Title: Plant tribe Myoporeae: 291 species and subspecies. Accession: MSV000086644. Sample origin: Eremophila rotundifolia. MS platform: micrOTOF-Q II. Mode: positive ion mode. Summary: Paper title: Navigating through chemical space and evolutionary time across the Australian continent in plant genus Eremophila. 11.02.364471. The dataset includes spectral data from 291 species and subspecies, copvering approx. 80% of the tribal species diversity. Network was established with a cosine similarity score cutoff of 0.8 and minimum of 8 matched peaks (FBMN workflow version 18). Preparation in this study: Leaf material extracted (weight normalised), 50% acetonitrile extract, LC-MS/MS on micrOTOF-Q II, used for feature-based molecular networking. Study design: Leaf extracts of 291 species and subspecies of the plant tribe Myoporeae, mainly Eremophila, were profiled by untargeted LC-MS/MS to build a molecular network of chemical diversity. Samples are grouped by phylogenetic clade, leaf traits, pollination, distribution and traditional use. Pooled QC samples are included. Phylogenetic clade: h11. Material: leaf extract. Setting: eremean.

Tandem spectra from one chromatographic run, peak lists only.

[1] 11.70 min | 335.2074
S, 30-100%: 95.048, 121.099, 177.127, 213.163, 231.171, 271.203, 272.207, 289.212, 317.209. M, 5-30%: 83.048, 85.065, 107.088, 119.086, 131.086, 133.102, 159.115, 163.142, 165.093, 165.126, 173.130, 215.178, 229.194.

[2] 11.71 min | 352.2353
S, 30-100%: 231.168, 271.202, 289.213, 317.209. M, 5-30%: 95.049, 95.084, 107.085, 119.084, 121.102, 131.085, 149.096, 213.167, 229.195, 247.206, 253.193, 257.187, 272.207, 275.193, 290.223, 299.201, 301.216, 318.215.

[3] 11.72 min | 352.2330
S, 30-100%: 95.053, 231.175, 271.206, 289.216, 299.196, 317.210. M, 5-30%: 99.041, 119.085, 133.104, 143.087, 171.111, 205.121, 213.165, 229.195, 232.183, 243.207, 247.205, 253.196, 272.207, 275.200, 290.225, 318.218.

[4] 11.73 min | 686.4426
S, 30-100%: 335.220. M, 5-30%: 317.213, 336.225, 352.248, 353.253.

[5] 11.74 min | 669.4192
S, 30-100%: 317.214, 335.225. M, 5-30%: 271.197, 289.216, 290.207, 318.219, 318.264, 319.210, 336.226, 340.833, 455.206, 652.614.

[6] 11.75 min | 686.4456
S, 30-100%: 335.221. M, 5-30%: 317.212, 336.224, 352.250. W, 0-5%: 353.250.

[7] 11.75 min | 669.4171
S, 30-100%: 317.210, 335.223. M, 5-30%: 289.215, 318.215, 336.227. W, 0-5%: 290.226, 507.380.

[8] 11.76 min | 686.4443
S, 30-100%: 335.221. M, 5-30%: 317.214, 336.226, 352.249, 353.250.

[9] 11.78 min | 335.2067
S, 30-100%: 95.049, 177.126, 213.160, 231.173, 271.205, 289.214, 317.209. M, 5-30%: 99.042, 105.069, 107.084, 119.085, 121.103, 145.101, 147.115, 159.116, 173.131, 177.096, 191.105, 205.120, 229.192, 272.208, 299.199.

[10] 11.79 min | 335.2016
S, 30-100%: 95.049, 109.103, 119.084, 151.076, 157.097, 177.091, 177.127, 191.107, 213.130, 213.163, 219.142, 229.193, 231.169, 247.205, 271.206, 289.216, 317.209. M, 5-30%: 95.085, 121.100, 145.103, 161.135, 318.213.

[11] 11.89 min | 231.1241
S, 30-100%: 93.071, 95.013, 121.103. M, 5-30%: 77.039, 79.052, 81.070, 91.055, 93.031, 95.046, 105.069, 117.068, 122.101, 158.103, 189.089.

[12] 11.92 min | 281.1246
S, 30-100%: 81.071, 93.069, 99.043, 105.069, 121.099. M, 5-30%: 69.068, 79.054, 82.073, 91.053, 107.048, 107.086, 111.041, 119.086, 131.087, 137.021, 145.100, 147.083, 157.101, 159.084, 163.114, 171.113, 245.113.

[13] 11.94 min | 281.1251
S, 30-100%: 81.069, 93.070, 99.044, 105.070, 121.102. M, 5-30%: 79.054, 83.047, 91.053, 95.084, 97.064, 107.049, 107.086, 119.085, 125.060, 131.086, 135.124, 145.101, 147.080, 159.083, 159.117, 171.115, 245.114.

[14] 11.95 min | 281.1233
S, 30-100%: 81.069, 93.070, 99.043, 105.069, 121.100. M, 5-30%: 79.055, 91.055, 95.086, 97.066, 106.073, 107.050, 107.086, 111.046, 119.086, 121.062, 125.059, 135.118, 145.100, 157.099, 159.082, 199.113, 203.107.

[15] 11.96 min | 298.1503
S, 30-100%: 99.044, 121.027, 139.041, 153.054, 163.037, 181.049. M, 5-30%: 71.049, 93.070, 95.049, 97.027, 100.046, 101.021, 105.069, 107.049, 107.081, 121.103, 135.041, 135.118, 137.055, 141.055, 145.100, 199.061.

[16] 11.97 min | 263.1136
S, 30-100%: 81.071, 93.070, 99.044, 105.070. M, 5-30%: 71.049, 79.053, 91.055, 97.062, 107.048, 107.085, 119.086, 131.083, 143.086, 145.062, 145.098, 147.085, 156.090, 157.101, 159.107, 161.056, 161.090, 181.105.

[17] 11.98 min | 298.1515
S, 30-100%: 99.044, 107.049, 163.040, 181.048. M, 5-30%: 93.071, 95.049, 100.049, 101.023, 121.032, 121.102, 133.071, 135.047, 139.039, 141.052, 153.055, 199.059. W, 0-5%: 71.050, 85.064, 145.100, 154.063, 163.106, 173.133.

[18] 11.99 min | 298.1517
S, 30-100%: 99.044, 107.048, 153.055, 181.049. M, 5-30%: 71.048, 79.054, 81.069, 93.071, 95.048, 97.031, 100.047, 101.025, 111.043, 121.030, 121.101, 135.047, 139.037, 141.053, 154.057, 163.041, 182.061, 199.056.

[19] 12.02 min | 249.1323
S, 30-100%: 95.013, 99.044, 121.102. M, 5-30%: 81.070, 83.049, 85.065, 93.070, 105.070, 147.080, 165.091, 167.071. W, 0-5%: 109.064.

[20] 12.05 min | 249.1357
S, 30-100%: 95.012. M, 5-30%: 71.049, 81.070, 83.048, 85.065, 93.069, 99.044, 119.084, 121.100, 147.079, 165.090, 167.068. W, 0-5%: 79.055, 91.052, 105.070, 121.069, 149.057.

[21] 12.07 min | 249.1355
S, 30-100%: 83.049, 85.064, 95.013. M, 5-30%: 71.048, 79.053, 93.070, 99.043, 105.071, 119.086, 121.100, 147.079, 165.089, 167.069. W, 0-5%: 91.054, 96.015.

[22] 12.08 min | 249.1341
S, 30-100%: 83.048, 85.064, 95.013, 121.102. M, 5-30%: 79.055, 81.070, 91.053, 93.070, 96.014, 99.044, 105.070, 111.049, 119.084, 121.066, 147.079, 149.060, 165.090, 167.072. W, 0-5%: 71.052, 107.087, 149.092.

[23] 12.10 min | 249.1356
S, 30-100%: 83.049, 85.064, 95.012. M, 5-30%: 67.053, 71.050, 79.054, 91.054, 93.070, 99.044, 105.069, 107.050, 109.065, 111.043, 119.084, 121.065, 121.100, 145.098, 147.079, 149.062, 165.090, 167.073. W, 0-5%: 96.015.

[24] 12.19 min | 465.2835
S, 30-100%: 151.076. M, 5-30%: 107.052, 109.064, 109.095, 121.064, 135.081, 139.109, 149.058, 161.089, 185.134, 200.112, 217.123, 219.138, 231.136, 231.174, 299.196, 349.213, 365.293, 367.227, 391.212, 447.309, 448.301.

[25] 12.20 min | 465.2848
S, 30-100%: 151.075. M, 5-30%: 121.101, 133.064, 135.079, 139.112, 147.083, 149.059, 152.078, 157.060, 161.093, 189.132, 215.144, 217.123, 219.138, 220.135, 231.139, 299.199, 300.203, 365.208, 367.225, 368.234, 448.307.

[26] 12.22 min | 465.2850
S, 30-100%: 151.075. M, 5-30%: 81.070, 121.099, 135.080, 139.112, 152.077, 177.089, 215.142, 217.121, 219.138, 231.136, 299.198, 367.226, 447.292. W, 0-5%: 232.139.

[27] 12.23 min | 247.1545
S, 30-100%: 83.049, 95.013. M, 5-30%: 71.049, 85.065, 91.056, 93.071, 99.044, 119.085, 121.103, 165.090, 201.162. W, 0-5%: 105.071, 145.101.

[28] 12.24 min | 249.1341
S, 30-100%: 83.049, 95.012. M, 5-30%: 79.055, 84.050, 85.065, 91.054, 93.072, 99.044, 105.072, 119.087, 121.102, 147.078, 165.091. W, 0-5%: 145.099.

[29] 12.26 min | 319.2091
S, 30-100%: 105.070, 131.085. M, 5-30%: 81.070, 91.053, 93.067, 95.086, 106.072, 119.081, 132.087, 147.113, 161.126, 163.154, 227.187, 273.222. W, 0-5%: 109.064, 111.117, 121.099, 145.100, 173.137, 203.144.

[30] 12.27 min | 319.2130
S, 30-100%: 105.070, 131.086. M, 5-30%: 91.052, 95.084, 106.072, 109.099, 119.084, 121.099, 132.085, 133.103, 135.118, 147.114, 203.142, 225.182. W, 0-5%: 81.067, 95.051, 97.066, 145.103, 175.147, 301.206.
